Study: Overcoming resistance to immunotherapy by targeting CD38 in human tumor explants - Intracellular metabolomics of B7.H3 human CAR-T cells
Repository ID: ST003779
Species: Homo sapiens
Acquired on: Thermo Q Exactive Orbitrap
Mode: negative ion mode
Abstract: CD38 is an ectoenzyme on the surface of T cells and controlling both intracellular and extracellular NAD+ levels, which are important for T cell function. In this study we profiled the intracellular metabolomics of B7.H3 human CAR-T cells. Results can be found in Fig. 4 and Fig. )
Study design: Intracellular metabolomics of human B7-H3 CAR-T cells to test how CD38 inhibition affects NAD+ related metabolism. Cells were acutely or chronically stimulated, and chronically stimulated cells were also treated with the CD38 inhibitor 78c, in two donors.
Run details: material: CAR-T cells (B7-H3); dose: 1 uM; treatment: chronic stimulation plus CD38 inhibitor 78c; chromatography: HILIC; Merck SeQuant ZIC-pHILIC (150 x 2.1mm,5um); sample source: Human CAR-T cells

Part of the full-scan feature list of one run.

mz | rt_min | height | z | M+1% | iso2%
667.022 | 11.19 | 3.1e5 | - | - | -
172.985 | 11.19 | 3.1e5 | - | - | -
423.248 | 11.19 | 2.4e5 | - | - | -
160.029 | 11.19 | 2.2e5 | - | - | -
795.054 | 11.19 | 1.9e5 | - | - | -
496.955 | 11.21 | 1.9e5 | - | - | -
713.504 | 11.21 | 1.6e5 | - | - | -
91.022 | 11.23 | 5.7e5 | - | - | -
474.974 | 11.23 | 4.9e5 | - | - | -
422.049 | 11.23 | 4.1e5 | - | - | -
479.107 | 11.23 | 3.8e5 | - | - | -
72.993 | 11.23 | 3.5e5 | - | - | -
96.985 | 11.23 | 2.7e5 | - | - | -
89.006 | 11.23 | 2.0e5 | - | - | -
710.988 | 11.23 | 1.7e5 | - | - | -
338.072 | 11.25 | 7.8e5 | - | - | -
445.003 | 11.25 | 4.8e5 | - | - | -
480.981 | 11.25 | 4.6e5 | - | - | -
534.968 | 11.25 | 3.3e5 | - | - | -
244.970 | 11.25 | 2.6e5 | - | - | -
451.052 | 11.25 | 2.2e5 | - | - | -
129.055 | 11.25 | 1.7e5 | - | - | -
104.035 | 11.27 | 2.5e5 | - | - | -
466.986 | 11.27 | 2.2e5 | - | - | -
76.970 | 11.29 | 1.6e6 | - | - | -
309.991 | 11.29 | 1.2e6 | - | - | -
161.026 | 11.29 | 4.2e5 | - | - | -
510.949 | 11.29 | 2.3e5 | - | - | -
312.992 | 11.29 | 1.9e5 | - | - | -
123.056 | 11.29 | 1.7e5 | - | - | -
362.083 | 11.31 | 5.5e5 | - | - | -
392.027 | 11.31 | 3.0e5 | - | - | -
219.175 | 11.31 | 2.9e5 | - | - | -
176.019 | 11.31 | 2.1e5 | - | - | -
387.015 | 11.31 | 1.6e5 | - | - | -
362.050 | 11.33 | 4.8e5 | - | - | -
335.072 | 11.33 | 2.9e5 | - | - | -
269.029 | 11.33 | 1.7e5 | - | - | -
135.025 | 11.34 | 1.0e6 | - | - | -
200.019 | 11.34 | 5.1e5 | - | - | -
